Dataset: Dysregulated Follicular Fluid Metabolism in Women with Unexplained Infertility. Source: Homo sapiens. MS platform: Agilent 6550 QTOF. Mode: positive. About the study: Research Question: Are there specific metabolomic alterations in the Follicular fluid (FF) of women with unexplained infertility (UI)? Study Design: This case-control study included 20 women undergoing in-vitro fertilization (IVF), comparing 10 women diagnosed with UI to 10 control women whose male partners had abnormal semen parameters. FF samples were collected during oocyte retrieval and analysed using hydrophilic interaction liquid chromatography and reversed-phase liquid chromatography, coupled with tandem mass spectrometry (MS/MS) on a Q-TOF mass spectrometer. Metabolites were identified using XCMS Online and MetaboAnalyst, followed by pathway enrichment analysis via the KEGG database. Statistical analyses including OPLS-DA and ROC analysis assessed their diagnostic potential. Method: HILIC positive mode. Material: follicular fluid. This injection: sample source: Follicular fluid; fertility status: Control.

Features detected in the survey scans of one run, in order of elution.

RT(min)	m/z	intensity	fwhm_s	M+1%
5.70	603.3584	4.6e3	57	-
5.70	564.3554	4.3e3	44	-
5.70	691.4522	4.1e3	43	-
5.70	270.1889	4.0e3	52	-
5.70	289.2318	3.9e3	43	-
5.70	275.2530	3.9e3	53	-
5.70	293.1495	3.9e3	53	-
5.70	453.3156	3.8e3	25	-
5.70	584.4205	3.8e3	22	-
5.70	313.2301	3.8e3	76	-
5.70	273.2369	3.8e3	34	-
5.70	112.0749	3.8e3	25	-
5.70	513.3887	3.7e3	38	-
5.70	275.1032	3.7e3	25	-
5.70	138.0904	3.6e3	34	-
5.70	298.1786	3.6e3	29	-
5.70	281.1458	3.5e3	20	-
5.70	387.3146	3.5e3	29	-
5.70	359.3195	3.4e3	20	-
5.70	576.3125	3.4e3	16	-
5.70	324.1924	3.4e3	29	-
5.70	300.2836	3.3e3	38	-
5.70	461.3976	3.3e3	17	-
5.70	400.3461	3.3e3	29	-
5.70	268.1721	3.2e3	20	-
5.70	523.3696	3.1e3	21	-
5.70	499.3735	3.0e3	20	-
5.70	439.2891	3.0e3	48	-
5.70	660.4121	2.8e3	52	-
5.70	537.5297	2.8e3	29	-
5.70	717.4372	2.7e3	34	-
5.70	556.4332	2.5e3	20	-
5.80	311.2116	8.5e3	52	-
5.80	265.1187	7.6e3	34	-
5.80	357.3045	7.1e3	38	-
5.80	421.2074	6.6e3	38	-
5.80	286.2681	6.4e3	29	-
5.80	371.3201	6.2e3	38	-
5.80	332.1601	6.1e3	38	-
5.80	308.1614	6.0e3	34	-
5.80	511.3735	6.0e3	34	-
5.80	298.2679	5.8e3	47	-
5.80	480.3225	5.6e3	38	-
5.80	352.1857	5.6e3	38	-
5.80	655.4408	5.4e3	29	-
5.80	446.3515	5.3e3	25	-
5.80	212.0923	5.2e3	17	-
5.80	403.3096	5.2e3	25	-
5.80	159.0449	5.0e3	20	-
5.80	442.3564	5.0e3	38	-
5.80	492.3215	4.9e3	21	-
5.80	128.1164	4.9e3	43	-
5.80	318.2945	4.8e3	34	-
5.80	362.1711	4.6e3	48	-
5.80	114.1010	4.5e3	34	-
5.80	428.3404	4.5e3	34	-
5.80	412.3457	4.4e3	34	-
5.80	407.1915	4.2e3	38	-
5.80	283.1271	4.2e3	17	-
5.80	316.2782	4.0e3	29	-
5.80	346.1760	4.0e3	43	-
5.80	489.3937	4.0e3	17	-
5.80	423.2246	4.0e3	38	-
5.80	663.4515	4.0e3	21	-
5.80	432.3722	3.9e3	17	-
5.80	368.1814	3.8e3	29	-
5.80	393.2124	3.8e3	43	-
5.80	143.1160	3.7e3	25	-
5.80	460.3677	3.6e3	20	-
5.80	390.3621	3.6e3	20	-
5.80	240.1240	3.4e3	20	-
5.80	555.3944	3.4e3	38	-
5.80	289.1193	3.2e3	20	-
5.80	341.3098	3.1e3	34	-
5.80	419.2278	3.1e3	114	-
5.80	209.1738	3.1e3	87	-
5.80	454.3554	3.1e3	48	-
5.80	430.3572	3.0e3	17	-
5.80	526.4243	2.7e3	25	-
5.80	348.1546	2.7e3	20	-
5.80	282.1877	2.7e3	38	-
5.80	403.1965	2.5e3	16	-
5.85	440.3395	8.1e3	42	-
5.85	249.0741	5.7e3	20	-
5.85	236.0602	5.0e3	11	-
5.85	411.3130	4.8e3	57	-
5.85	409.2947	4.2e3	53	-
5.85	646.3979	4.1e3	47	-
5.85	554.4161	3.9e3	20	-
5.85	748.4749	3.8e3	26	-
5.85	462.2332	3.8e3	34	-
5.99	227.9525	3.4e3	50	-
5.99	159.9655	1.3e3	35	-
5.99	975.3067	1.0e3	30	-
5.99	941.3148	1.0e3	30	-
5.99	239.0289	7.5e2	19	-
6.09	210.0479	8.2e3	15	-
6.09	772.8475	5.8e2	24	-
6.09	784.8585	5.6e2	19	-
6.15	804.8379	1.6e3	35	-
